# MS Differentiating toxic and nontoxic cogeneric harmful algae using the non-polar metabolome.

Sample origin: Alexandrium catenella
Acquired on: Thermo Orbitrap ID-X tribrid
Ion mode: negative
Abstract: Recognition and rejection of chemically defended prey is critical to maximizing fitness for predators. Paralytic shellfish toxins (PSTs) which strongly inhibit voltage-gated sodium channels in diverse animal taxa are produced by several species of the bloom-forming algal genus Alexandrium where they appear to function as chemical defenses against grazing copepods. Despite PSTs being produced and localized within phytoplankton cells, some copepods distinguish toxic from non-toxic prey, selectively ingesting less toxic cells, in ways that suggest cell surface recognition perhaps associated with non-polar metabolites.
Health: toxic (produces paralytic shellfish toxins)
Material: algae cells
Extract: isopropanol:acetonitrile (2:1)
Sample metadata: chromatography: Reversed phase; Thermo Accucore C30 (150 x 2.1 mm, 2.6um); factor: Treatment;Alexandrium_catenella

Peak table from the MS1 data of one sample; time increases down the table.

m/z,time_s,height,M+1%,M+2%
1249.981,340,1.0e5,59,-
501.036,340,1.0e5,-,-
1177.981,340,9.9e4,63,-
594.490,340,9.1e4,-,-
495.443,340,5.4e5,37,-
1231.973,340,4.9e5,78,31
945.650,340,4.1e5,54,-
847.538,340,2.2e5,63,-
601.460,340,2.0e5,41,35
397.889,340,2.0e5,-,-
1161.820,340,1.9e5,89,37
975.944,340,1.4e5,82,-
1091.993,340,1.3e5,-,-
1031.684,340,1.3e5,-,-
451.039,340,1.2e5,-,-
241.218,340,1.2e5,-,-
737.536,340,1.2e5,-,-
1230.976,340,1.1e5,-,-
683.491,340,9.9e4,-,-
236.106,340,9.8e4,-,-
1015.689,340,8.8e4,80,78
987.490,340,8.6e4,84,-
1727.462,340,8.6e4,-,-
293.176,341,4.8e5,17,-
1007.006,341,3.9e5,39,-
745.578,341,2.8e5,55,-
1086.783,341,1.4e5,77,-
993.560,341,1.4e5,87,-
781.543,341,1.2e5,-,-
1071.697,341,1.1e5,-,-
213.015,341,9.6e4,-,-
1247.311,342,4.8e5,96,80
542.492,342,2.3e5,-,-
593.487,342,2.2e5,-,-
981.524,342,1.8e5,-,-
479.091,342,1.4e5,-,-
1113.653,342,1.4e5,80,-
727.507,342,1.1e5,-,-
180.973,342,1.0e5,-,-
809.594,342,8.9e4,-,-
